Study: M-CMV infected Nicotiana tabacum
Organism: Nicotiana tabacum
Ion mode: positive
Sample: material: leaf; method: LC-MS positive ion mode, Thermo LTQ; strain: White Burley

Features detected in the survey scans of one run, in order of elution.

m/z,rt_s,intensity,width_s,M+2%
554.8,321,1.6e4,2,-
854.9,321,1.5e4,6,-
555.8,321,1.5e4,2,-
598.9,321,1.5e4,9,-
626.8,321,1.4e4,5,-
525.6,321,1.4e4,3,-
892.6,321,1.3e4,7,-
421.4,321,6.7e4,2,28
552.4,321,1.8e4,8,-
949.6,321,1.6e4,6,-
276.2,321,1.6e4,10,-
999.6,321,1.4e4,7,-
362.4,321,1.3e4,2,-
960.6,322,1.6e4,6,-
766.6,322,1.5e4,3,-
550.9,322,3.5e4,1,-
911.7,322,2.0e4,13,-
793.6,322,1.4e4,13,-
714.8,323,1.5e4,2,-
642.1,323,1.4e4,9,-
369.3,323,2.8e4,2,-
626.3,323,2.3e4,8,-
975.6,323,1.7e4,6,-
631.8,323,1.6e4,2,-
363.2,323,1.5e4,7,-
923.8,323,1.4e4,6,-
264.2,323,1.3e4,3,-
386.1,324,4.6e4,2,-
795.2,324,3.8e4,3,-
767.3,324,3.4e4,2,-
311.2,324,3.0e4,2,-
965.8,324,2.9e4,6,29
387.1,324,2.7e4,4,-
904.7,324,2.2e4,6,-
388.2,324,2.1e4,3,-
794.3,324,1.7e4,3,-
394.7,324,1.6e4,4,-
491.5,324,1.3e4,3,-
511.5,324,2.3e4,2,-
868.9,324,1.5e4,2,-
715.2,324,5.3e4,2,-
885.7,324,5.3e4,11,-
966.0,324,3.1e4,8,27
206.2,324,2.7e4,2,-
392.3,324,2.1e4,4,-
600.6,324,1.8e4,3,-
912.8,324,1.6e4,2,-
425.4,324,1.6e4,1,-
528.2,324,1.3e4,2,-
567.0,324,1.3e4,3,-
633.7,325,6.3e4,2,-
578.5,325,5.0e4,2,-
905.3,325,4.2e4,7,-
321.3,325,3.8e4,2,-
766.1,325,3.7e4,3,-
231.4,325,2.9e4,2,-
179.3,325,2.4e4,3,-
398.3,325,2.4e4,2,-
419.3,325,1.9e4,2,-
717.7,325,1.8e4,3,-
697.7,325,1.6e4,4,-
465.1,325,1.5e4,3,-
407.3,325,1.4e4,2,-
628.4,325,3.9e4,3,-
396.6,325,2.9e4,2,-
397.4,325,2.7e4,2,-
576.4,325,2.1e4,4,-
627.6,325,2.0e4,2,-
632.5,325,2.0e4,3,-
631.6,325,1.6e4,8,-
479.8,326,4.5e4,2,-
885.0,326,1.8e4,11,-
876.1,326,1.4e4,7,-
757.8,326,1.4e4,3,-
997.6,326,1.3e4,4,-
713.6,326,1.3e4,2,-
708.6,326,2.7e4,3,-
587.0,326,2.0e4,2,-
620.6,326,1.9e4,2,-
752.7,326,1.8e4,6,-
390.3,326,1.7e4,5,-
995.6,326,1.6e4,4,-
394.3,326,1.4e4,3,-
488.4,326,2.1e4,2,-
314.2,326,1.6e4,5,-
848.6,326,1.5e4,4,-
221.2,326,1.4e4,1,-
537.5,327,6.3e4,2,-
591.6,327,3.5e4,2,-
532.5,327,3.4e4,2,-
348.3,327,2.2e4,3,-
935.4,327,2.2e4,4,-
353.5,327,1.5e4,2,-
882.8,327,1.4e4,6,-
269.3,328,2.6e4,2,-
160.3,328,2.0e4,11,-
332.2,328,3.6e4,2,-
295.2,328,2.8e4,2,-
270.4,328,1.8e4,3,-
321.4,329,4.9e4,3,-
